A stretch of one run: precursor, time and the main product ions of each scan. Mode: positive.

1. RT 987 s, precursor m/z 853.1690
m/z (Th)	Relative intensity
124.084	41
278.877	64
322.089	31
413.749	26
458.164	31
486.981	54
511.668	33
582.115	29
659.674	31
727.541	26
753.465	46
766.500	29
785.559	29
785.636	32
803.632	36
808.867	36
838.996	28
853.170	999

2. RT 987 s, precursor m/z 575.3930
m/z (Th)	Relative intensity
211.040	857
239.066	914
245.122	999
264.267	571
540.366	885

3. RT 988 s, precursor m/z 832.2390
m/z (Th)	Relative intensity
221.081	58
221.091	117
281.053	262
355.073	999
356.070	237
357.075	44
415.041	47
429.091	120
430.087	54
503.106	79
577.134	53
832.237	159

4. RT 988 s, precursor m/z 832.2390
m/z (Th)	Relative intensity
221.081	87
221.094	172
281.052	293
282.052	65
355.070	999
356.071	144
415.052	43
429.087	62
429.105	41
503.108	91
832.240	124

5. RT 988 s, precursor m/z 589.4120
m/z (Th)	Relative intensity
188.005	190
216.922	127
226.949	114
238.957	450
301.909	140
352.995	121
369.072	133
442.293	127
463.118	114
472.301	159
487.320	171
490.917	121
508.932	146
529.371	165
548.308	140
548.955	159
589.417	999

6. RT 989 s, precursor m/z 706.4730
m/z (Th)	Relative intensity
325.034	47
365.949	101
367.066	52
417.865	47
423.106	47
566.482	67
595.959	54
633.482	52
663.445	52
663.462	73
677.439	52
678.450	47
686.314	88
706.473	999

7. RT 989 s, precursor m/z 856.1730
m/z (Th)	Relative intensity
447.926	741
448.918	677
483.033	644
567.046	902
601.866	644
652.779	644
661.459	999
756.708	580
840.985	644

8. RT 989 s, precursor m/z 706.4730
m/z (Th)	Relative intensity
283.172	63
374.876	94
376.977	56
433.963	72
661.433	69
663.238	66
663.460	78
664.820	56
665.558	60
678.454	56
685.434	81
698.227	60
706.483	999

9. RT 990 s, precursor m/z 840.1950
m/z (Th)	Relative intensity
59.049	20
362.945	19
402.242	21
444.894	19
467.728	48
492.301	25
557.865	23
574.045	25
590.297	30
657.651	23
679.930	21
694.951	28
752.545	19
795.379	19
823.789	30
825.677	19
829.683	24
840.191	999

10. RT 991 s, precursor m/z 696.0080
m/z (Th)	Relative intensity
90.973	375
271.056	999
309.832	281
323.015	297
354.896	328
360.174	281
374.404	281
425.139	297
447.034	937
476.999	281
525.005	422
632.437	328
636.964	343
674.493	297

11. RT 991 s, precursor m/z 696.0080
m/z (Th)	Relative intensity
158.969	360
216.914	311
218.916	344
270.980	295
352.873	295
389.011	557
423.876	295
556.027	999
569.394	426
596.645	393
615.402	606
680.265	344

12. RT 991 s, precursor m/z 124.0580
m/z (Th)	Relative intensity
66.033	114
80.048	54
83.060	999
107.058	209
107.066	441

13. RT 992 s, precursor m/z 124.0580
m/z (Th)	Relative intensity
66.034	78
66.039	429
83.057	894
83.063	999
84.073	153
94.063	67
95.090	134
107.061	496

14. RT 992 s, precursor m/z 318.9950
m/z (Th)	Relative intensity
108.060	408
118.898	302
124.086	999
137.926	486
153.087	342
155.042	868
159.002	342
162.875	276
187.001	670
187.013	565
188.007	289
192.879	315
213.113	552
213.122	302
255.115	539
278.138	473
278.150	289
302.178	723

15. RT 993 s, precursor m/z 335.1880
m/z (Th)	Relative intensity
93.056	329
106.071	317
107.058	717
124.086	317
156.102	329
162.115	294
162.869	576
180.892	306
186.114	364
213.120	999
230.132	294
250.869	317
253.174	282
254.140	646
296.025	306
307.213	294
318.164	505
319.178	482

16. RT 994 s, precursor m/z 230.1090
m/z (Th)	Relative intensity
88.956	45
102.949	58
102.959	60
107.063	99
107.068	50
124.086	90
131.060	132
148.086	999
148.099	167
172.093	118
174.129	41
189.114	175
189.123	51

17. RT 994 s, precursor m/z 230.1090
m/z (Th)	Relative intensity
102.961	77
103.961	43
104.052	41
107.061	123
121.072	43
142.948	77
147.093	86
147.102	48
148.015	55
148.089	999
149.066	87
149.093	45
172.087	65
172.124	79
189.112	41
197.089	41

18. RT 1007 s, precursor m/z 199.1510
m/z (Th)	Relative intensity
55.935	146
71.933	275
72.938	999
72.990	175
89.941	366
92.998	80
96.961	579
96.970	138
113.964	249
113.970	92
116.929	431
116.976	375
117.934	744
117.943	347
122.942	99
122.951	145
140.948	95
140.956	89

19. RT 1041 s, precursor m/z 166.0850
m/z (Th)	Relative intensity
77.041	50
84.937	60
84.941	92
84.956	355
84.962	999
86.030	58
87.014	136
88.956	176
92.052	73
98.957	68
103.051	45
109.077	48
123.078	106
149.041	45

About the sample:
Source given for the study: cover crops
Preparation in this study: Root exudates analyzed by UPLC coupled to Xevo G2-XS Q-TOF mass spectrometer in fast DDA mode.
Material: root exudate
Title: CoverCrop RootExudates LCMS/MS DDA
Repository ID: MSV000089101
